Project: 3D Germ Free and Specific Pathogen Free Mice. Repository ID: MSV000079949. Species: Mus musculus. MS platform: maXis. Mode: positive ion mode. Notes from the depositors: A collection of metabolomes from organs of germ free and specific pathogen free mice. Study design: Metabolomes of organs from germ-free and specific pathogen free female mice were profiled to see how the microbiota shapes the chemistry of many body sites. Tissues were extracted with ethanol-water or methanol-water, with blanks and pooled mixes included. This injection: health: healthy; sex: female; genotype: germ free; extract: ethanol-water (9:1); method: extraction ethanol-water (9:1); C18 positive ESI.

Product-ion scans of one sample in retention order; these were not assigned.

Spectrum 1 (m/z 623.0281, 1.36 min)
ProductMz | Relative
--- | ---
623.0196 | 1.00
569.7328 | 0.38
558.0266 | 0.41
518.6816 | 0.42
492.7519 | 0.50
487.9276 | 0.39
472.7280 | 0.36
455.9886 | 0.80
453.0517 | 0.44
413.9665 | 0.43
409.8755 | 0.40
393.9807 | 0.54
368.8611 | 0.41
314.9562 | 0.37
312.7868 | 0.44
297.9073 | 0.36
274.9343 | 0.33
266.9254 | 0.36
230.9687 | 0.33
205.0495 | 0.53
142.9577 | 0.47
126.0342 | 0.47

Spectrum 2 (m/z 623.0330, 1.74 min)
ProductMz | Relative
--- | ---
623.0281 | 1.00
542.0173 | 0.24
540.0074 | 0.51
528.7984 | 0.34
481.7207 | 0.29
480.7613 | 0.31
477.9966 | 0.25
475.8661 | 0.34
466.9366 | 0.25
464.7185 | 0.30
439.3546 | 0.41
420.8783 | 0.27
404.7521 | 0.36
395.9543 | 0.37
385.7758 | 0.30
358.8696 | 0.29
350.9456 | 0.41
334.9372 | 0.36
316.9734 | 0.36
247.9389 | 0.25
212.8704 | 0.33
115.0381 | 0.37

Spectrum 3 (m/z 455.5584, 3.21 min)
ProductMz | Relative
--- | ---
422.1842 | 0.19
356.1596 | 0.21
353.2209 | 0.19
344.1382 | 0.19
301.1926 | 0.18
284.1226 | 0.23
235.1159 | 0.36
231.1286 | 0.21
210.0867 | 0.18
203.1551 | 0.20
189.1129 | 0.19
188.1490 | 0.18
188.1127 | 0.18
187.1460 | 0.56
187.1096 | 1.00
169.1385 | 0.18
156.0001 | 0.20
143.1270 | 0.18
136.0800 | 0.17
130.1077 | 0.17
127.0904 | 0.19
87.1086 | 0.18

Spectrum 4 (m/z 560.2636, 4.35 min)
ProductMz | Relative
--- | ---
560.2628 | 1.00
551.2664 | 0.10
548.3020 | 0.15
504.6662 | 0.13
480.2736 | 0.11
471.7689 | 0.11
462.2881 | 0.10
453.2335 | 0.11
391.9735 | 0.09
383.1569 | 0.11
279.1167 | 0.09
260.1104 | 0.09
257.1534 | 0.10
248.1019 | 0.11
243.1434 | 0.13
208.9647 | 0.10
189.0420 | 0.09
173.0543 | 0.09
150.0109 | 0.13
133.0835 | 0.10
122.0999 | 0.09
102.0532 | 0.12

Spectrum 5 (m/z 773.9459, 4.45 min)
ProductMz | Relative
--- | ---
661.8423 | 0.08
661.5815 | 0.08
646.3065 | 0.09
570.2208 | 0.14
565.0168 | 0.07
516.2933 | 0.09
514.1552 | 0.08
500.2923 | 0.13
499.2823 | 0.12
498.2931 | 0.42
483.2695 | 0.08
482.2751 | 0.12
481.2802 | 0.49
480.2802 | 1.00
463.2695 | 0.23
462.2639 | 0.27
426.9728 | 0.09
375.6918 | 0.09
355.2577 | 0.09
335.1487 | 0.08
203.1383 | 0.09
126.0264 | 0.08

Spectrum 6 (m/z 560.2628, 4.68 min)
ProductMz | Relative
--- | ---
560.2609 | 1.00
506.2302 | 0.13
493.2552 | 0.13
492.2667 | 0.18
443.2257 | 0.13
428.1152 | 0.14
403.0265 | 0.15
337.2490 | 0.19
327.1292 | 0.12
319.2461 | 0.14
297.7596 | 0.12
276.1588 | 0.13
246.1332 | 0.15
235.1191 | 0.14
202.1054 | 0.16
198.0902 | 0.13
192.1208 | 0.12
177.0332 | 0.13
175.1025 | 0.13
133.0995 | 0.13
120.0854 | 0.13
111.0043 | 0.13

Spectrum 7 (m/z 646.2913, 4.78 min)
ProductMz | Relative
--- | ---
578.2047 | 0.07
572.2618 | 0.09
556.2411 | 0.10
555.2507 | 0.17
554.7441 | 0.06
554.3210 | 0.11
554.2460 | 1.00
539.4014 | 0.07
535.2038 | 0.07
508.1508 | 0.06
481.2804 | 0.07
480.2727 | 0.06
476.3087 | 0.08
463.2780 | 0.07
462.2615 | 0.07
408.7614 | 0.06
274.1804 | 0.06
254.1403 | 0.07
149.0751 | 0.06
132.1061 | 0.06
119.0876 | 0.06
77.0454 | 0.08

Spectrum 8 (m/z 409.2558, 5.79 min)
ProductMz | Relative
--- | ---
409.2519 | 1.00
407.1879 | 0.10
407.1438 | 0.12
390.1813 | 0.11
340.1274 | 0.14
331.2086 | 0.12
309.9739 | 0.10
291.1326 | 0.11
286.8041 | 0.11
275.1691 | 0.13
269.1368 | 0.22
263.0007 | 0.12
259.1689 | 0.11
249.1114 | 0.13
240.9469 | 0.11
235.0560 | 0.10
230.1177 | 0.11
198.1100 | 0.10
149.1383 | 0.11
143.0933 | 0.10
119.0574 | 0.14
111.0484 | 0.15

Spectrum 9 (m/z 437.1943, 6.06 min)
ProductMz | Relative
--- | ---
437.1891 | 1.00
375.0294 | 0.11
340.1565 | 0.12
327.8056 | 0.11
323.8405 | 0.13
319.8503 | 0.14
319.1752 | 0.16
315.1678 | 0.13
303.1294 | 0.15
301.1771 | 0.19
286.8307 | 0.13
266.1854 | 0.11
263.1004 | 0.12
256.1853 | 0.14
253.1653 | 0.13
243.0928 | 0.14
232.8424 | 0.11
226.8125 | 0.15
219.9381 | 0.13
217.8324 | 0.12
151.1109 | 0.13
133.0881 | 0.17

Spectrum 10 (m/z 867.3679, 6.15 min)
ProductMz | Relative
--- | ---
644.2251 | 0.06
616.0536 | 0.07
557.0870 | 0.05
455.1645 | 0.10
454.1681 | 0.29
453.2679 | 0.08
453.1670 | 1.00
452.8186 | 0.07
452.1713 | 0.07
437.1961 | 0.16
423.1730 | 0.06
415.2205 | 0.07
413.3109 | 0.06
369.2157 | 0.07
353.1236 | 0.06
343.0842 | 0.06
335.1883 | 0.07
310.2357 | 0.06
308.2886 | 0.06
215.1559 | 0.07
204.0825 | 0.06
166.0991 | 0.07

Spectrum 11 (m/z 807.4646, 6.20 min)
ProductMz | Relative
--- | ---
676.0633 | 0.07
648.8613 | 0.06
631.1949 | 0.07
565.0831 | 0.09
502.1912 | 0.07
489.6593 | 0.06
465.1520 | 0.10
439.1925 | 0.07
438.1992 | 0.39
437.2524 | 0.08
437.1933 | 1.00
428.1773 | 0.06
410.8977 | 0.07
394.2202 | 0.06
393.2649 | 0.11
321.1957 | 0.06
302.9065 | 0.08
289.3546 | 0.07
279.1932 | 0.07
216.8596 | 0.08
184.0750 | 0.07
146.1003 | 0.08

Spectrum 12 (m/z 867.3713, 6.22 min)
ProductMz | Relative
--- | ---
811.2875 | 0.03
605.0816 | 0.03
557.2332 | 0.04
495.1375 | 0.03
457.2458 | 0.03
457.0121 | 0.03
456.1769 | 0.04
455.1703 | 0.13
454.1701 | 0.23
453.1660 | 1.00
452.7471 | 0.03
445.2412 | 0.03
438.1952 | 0.07
437.1929 | 0.04
401.3922 | 0.03
393.2576 | 0.03
376.7290 | 0.03
366.8366 | 0.03
345.4156 | 0.03
224.0489 | 0.03
199.0314 | 0.03
130.1056 | 0.03

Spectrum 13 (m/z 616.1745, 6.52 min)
ProductMz | Relative
--- | ---
616.1695 | 1.00
602.2195 | 0.11
570.3402 | 0.14
559.1588 | 0.15
557.2473 | 0.11
557.1651 | 0.33
555.1585 | 0.11
510.2143 | 0.11
454.2625 | 0.11
330.2395 | 0.12
322.2367 | 0.11
321.8514 | 0.13
307.8355 | 0.11
289.1313 | 0.12
258.1745 | 0.12
251.1200 | 0.11
227.2048 | 0.11
227.1329 | 0.12
223.0888 | 0.12
193.0920 | 0.11
124.9386 | 0.12
104.1117 | 0.13

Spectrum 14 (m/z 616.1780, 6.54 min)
ProductMz | Relative
--- | ---
616.1779 | 1.00
614.1503 | 0.14
577.2639 | 0.13
560.1700 | 0.19
558.1638 | 0.16
557.1633 | 0.38
509.2037 | 0.13
494.1871 | 0.13
365.2129 | 0.15
349.2278 | 0.13
336.1868 | 0.13
335.2222 | 0.13
321.2028 | 0.13
319.2180 | 0.13
285.9394 | 0.12
249.1458 | 0.13
245.1427 | 0.14
211.0937 | 0.12
184.0826 | 0.13
137.0290 | 0.18
104.1117 | 0.13
64.8822 | 0.15

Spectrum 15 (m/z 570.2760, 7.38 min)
ProductMz | Relative
--- | ---
501.2429 | 0.16
483.2446 | 0.55
466.2407 | 0.17
465.2348 | 1.00
394.1453 | 0.17
353.2252 | 0.20
349.2613 | 0.18
342.3122 | 0.15
335.1307 | 0.17
319.2252 | 0.27
301.1413 | 0.45
293.2065 | 0.60
293.1736 | 0.17
292.2446 | 0.16
279.1626 | 0.26
271.2329 | 0.16
267.0067 | 0.15
242.9504 | 0.15
206.0870 | 0.15
193.0854 | 0.20
149.0242 | 0.34
124.9419 | 0.20

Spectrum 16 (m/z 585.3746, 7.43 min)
ProductMz | Relative
--- | ---
467.1311 | 0.07
440.7527 | 0.08
391.2308 | 0.07
357.1855 | 0.10
341.1624 | 0.07
319.2243 | 0.07
319.1580 | 0.07
314.9814 | 0.07
309.2409 | 0.09
308.2299 | 0.13
307.2233 | 1.00
307.0936 | 0.09
303.1504 | 0.13
302.1470 | 0.07
301.1440 | 0.35
285.9667 | 0.08
277.2076 | 0.07
274.9286 | 0.07
173.0546 | 0.08
132.1018 | 0.07
111.1197 | 0.07
89.9006 | 0.09

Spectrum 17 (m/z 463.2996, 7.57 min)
ProductMz | Relative
--- | ---
463.3030 | 1.00
461.2504 | 0.07
421.2216 | 0.07
409.1517 | 0.07
407.2159 | 0.08
406.2939 | 0.07
398.3000 | 0.08
335.1344 | 0.07
309.2079 | 0.06
303.1903 | 0.09
295.0700 | 0.07
278.2342 | 0.08
241.1258 | 0.08
203.1299 | 0.11
156.0723 | 0.06
155.0113 | 0.08
150.1328 | 0.07
133.1042 | 0.08
125.0610 | 0.07
119.1030 | 0.06
107.0898 | 0.08
98.9864 | 0.09

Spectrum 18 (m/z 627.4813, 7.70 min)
ProductMz | Relative
--- | ---
419.2560 | 0.05
408.2443 | 0.07
376.2517 | 0.06
352.1806 | 0.06
347.2277 | 0.15
344.2317 | 0.05
333.2418 | 0.07
331.2245 | 0.10
329.2173 | 0.05
326.2401 | 0.17
325.3026 | 0.08
325.2354 | 1.00
323.2551 | 0.23
323.2168 | 0.06
322.2406 | 0.10
321.2488 | 0.09
315.2852 | 0.06
301.2109 | 0.07
285.7990 | 0.05
212.9814 | 0.05
164.9329 | 0.11
146.9113 | 0.06

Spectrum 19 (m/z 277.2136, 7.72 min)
ProductMz | Relative
--- | ---
233.1732 | 0.08
232.2059 | 0.07
218.1142 | 0.07
211.1947 | 0.07
204.0914 | 0.07
203.0914 | 0.07
202.1366 | 0.08
191.0836 | 0.11
187.0766 | 0.06
180.0932 | 0.08
178.0811 | 0.07
175.1105 | 0.07
151.1209 | 0.07
149.0265 | 1.00
148.9271 | 0.06
141.0273 | 0.07
121.0322 | 0.29
119.0899 | 0.09
91.0916 | 0.09
91.0594 | 0.08
81.0782 | 0.09
73.9695 | 0.07

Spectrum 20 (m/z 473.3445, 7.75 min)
ProductMz | Relative
--- | ---
473.3430 | 1.00
471.2467 | 0.08
385.2646 | 0.09
373.2343 | 0.08
367.2210 | 0.07
355.2171 | 0.08
343.1323 | 0.08
338.2452 | 0.11
319.1359 | 0.07
295.1481 | 0.10
271.1671 | 0.08
191.1109 | 0.07
186.0827 | 0.08
185.0024 | 0.09
180.0957 | 0.08
169.0842 | 0.07
167.1127 | 0.07
143.1026 | 0.08
142.9502 | 0.09
133.0880 | 0.10
107.0814 | 0.12
90.0700 | 0.09

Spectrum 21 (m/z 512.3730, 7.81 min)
ProductMz | Relative
--- | ---
386.2408 | 0.11
352.2467 | 0.11
350.2126 | 0.11
349.7329 | 0.10
349.2459 | 0.12
348.7417 | 0.27
348.2419 | 1.00
347.7395 | 0.10
342.3032 | 0.16
341.3047 | 0.28
335.2469 | 0.11
335.1268 | 0.10
230.1368 | 0.43
229.0512 | 0.13
223.0530 | 0.11
206.1867 | 0.11
202.1098 | 0.13
193.0809 | 0.17
155.0111 | 0.15
134.9959 | 0.12
125.0364 | 0.12
112.0330 | 0.12

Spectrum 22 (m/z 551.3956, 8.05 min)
ProductMz | Relative
--- | ---
395.2628 | 0.19
394.7848 | 0.12
375.2952 | 0.15
375.2649 | 0.25
374.7587 | 0.40
374.2573 | 1.00
374.0716 | 0.20
345.1461 | 0.11
337.2063 | 0.18
297.1257 | 0.13
268.2098 | 0.11
263.2352 | 0.14
245.1427 | 0.11
244.1494 | 0.11
243.2324 | 0.14
243.1460 | 0.42
206.1236 | 0.14
197.1368 | 0.13
197.1186 | 0.15
195.9810 | 0.12
112.0307 | 0.14
89.0675 | 0.13

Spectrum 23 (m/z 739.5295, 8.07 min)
ProductMz | Relative
--- | ---
739.5293 | 1.00
413.1996 | 0.12
411.2062 | 0.20
409.2081 | 0.13
386.3117 | 0.13
386.2580 | 0.43
383.7513 | 0.14
383.2438 | 0.34
383.2105 | 0.13
374.2595 | 0.45
363.2550 | 0.14
319.2004 | 0.12
263.2379 | 0.12
255.1420 | 0.12
176.1538 | 0.12
175.1527 | 0.20
161.1390 | 0.14
144.0818 | 0.13
142.9517 | 0.17
137.0570 | 0.12
121.1077 | 0.12
119.1008 | 0.13

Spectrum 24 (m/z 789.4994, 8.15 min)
ProductMz | Relative
--- | ---
605.5448 | 0.13
483.1742 | 0.08
438.2117 | 0.09
437.2204 | 0.20
436.2283 | 0.15
435.2680 | 0.11
435.2213 | 0.30
432.1590 | 0.09
402.2800 | 0.11
393.2316 | 0.09
378.2628 | 0.13
377.2672 | 0.53
357.1279 | 0.08
267.2790 | 0.08
245.1609 | 0.08
216.1367 | 0.09
197.1427 | 0.09
185.0848 | 0.15
184.0744 | 1.00
109.0671 | 0.09
82.9525 | 0.09
80.9681 | 0.08

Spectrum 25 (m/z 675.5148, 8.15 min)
ProductMz | Relative
--- | ---
390.2628 | 0.13
379.2829 | 0.20
378.2653 | 0.21
377.2652 | 0.79
377.1760 | 0.17
372.2085 | 0.13
363.2507 | 0.13
325.2225 | 0.13
322.2447 | 0.46
321.2393 | 1.00
321.2046 | 0.16
320.2357 | 0.12
319.2244 | 0.39
318.9545 | 0.12
284.8860 | 0.17
257.2263 | 0.15
228.8193 | 0.13
224.0201 | 0.29
164.9355 | 0.12
132.0922 | 0.13
102.0591 | 0.13
95.0930 | 0.13

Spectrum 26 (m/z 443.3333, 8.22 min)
ProductMz | Relative
--- | ---
443.3334 | 1.00
425.3106 | 0.10
399.2799 | 0.09
372.4199 | 0.09
345.3083 | 0.10
338.3074 | 0.11
325.2086 | 0.10
275.1950 | 0.08
267.1136 | 0.07
241.1471 | 0.08
237.1081 | 0.07
189.1649 | 0.10
189.1403 | 0.07
185.1295 | 0.10
179.1101 | 0.08
173.0960 | 0.09
169.1049 | 0.10
164.9316 | 0.11
155.0111 | 0.08
141.0768 | 0.08
121.1135 | 0.08
90.9816 | 0.15

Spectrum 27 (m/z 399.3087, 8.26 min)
ProductMz | Relative
--- | ---
399.3090 | 1.00
343.2224 | 0.10
316.2284 | 0.11
289.0917 | 0.09
283.2608 | 0.10
257.2180 | 0.11
250.0949 | 0.12
214.1380 | 0.11
212.1237 | 0.10
211.1038 | 0.09
203.1474 | 0.11
186.1268 | 0.10
177.1370 | 0.14
148.9979 | 0.10
145.1038 | 0.12
133.1069 | 0.16
133.0862 | 0.12
123.1260 | 0.12
119.0924 | 0.13
118.0880 | 0.10
109.0946 | 0.11
107.0880 | 0.11

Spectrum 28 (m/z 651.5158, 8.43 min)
ProductMz | Relative
--- | ---
470.2934 | 0.10
379.3416 | 0.08
371.2571 | 0.11
369.2123 | 0.08
355.2077 | 0.07
353.2637 | 0.34
352.2641 | 0.07
351.2497 | 0.17
325.1268 | 0.08
323.2579 | 0.11
322.2814 | 0.13
322.2416 | 0.22
322.2009 | 0.09
321.2397 | 1.00
319.2197 | 0.10
311.3365 | 0.08
289.1448 | 0.12
283.2800 | 0.07
266.8961 | 0.09
198.0567 | 0.08
175.0027 | 0.08
165.9300 | 0.08

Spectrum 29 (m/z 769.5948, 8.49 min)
ProductMz | Relative
--- | ---
629.4591 | 0.05
628.5341 | 0.05
481.3468 | 0.05
469.2993 | 0.04
441.3253 | 0.08
440.3873 | 0.04
440.3216 | 0.35
439.3167 | 1.00
438.2837 | 0.04
438.2718 | 0.04
437.3609 | 0.06
437.2979 | 0.05
373.2652 | 0.04
373.2133 | 0.05
363.0854 | 0.04
354.2700 | 0.06
353.2646 | 0.39
351.2516 | 0.04
341.1551 | 0.04
196.9760 | 0.05
184.0754 | 0.07
142.9472 | 0.06

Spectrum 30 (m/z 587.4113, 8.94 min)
ProductMz | Relative
--- | ---
587.4109 | 1.00
570.3882 | 0.17
471.3419 | 0.14
393.2895 | 0.27
359.2544 | 0.17
335.2596 | 0.14
332.2549 | 0.24
311.2982 | 0.18
307.2292 | 0.18
301.1438 | 0.14
287.1543 | 0.15
281.2832 | 0.32
275.1196 | 0.14
267.1530 | 0.14
266.1759 | 0.15
251.0887 | 0.14
215.0894 | 0.18
177.1294 | 0.14
174.9923 | 0.15
165.0559 | 0.22
147.1038 | 0.14
135.9886 | 0.19
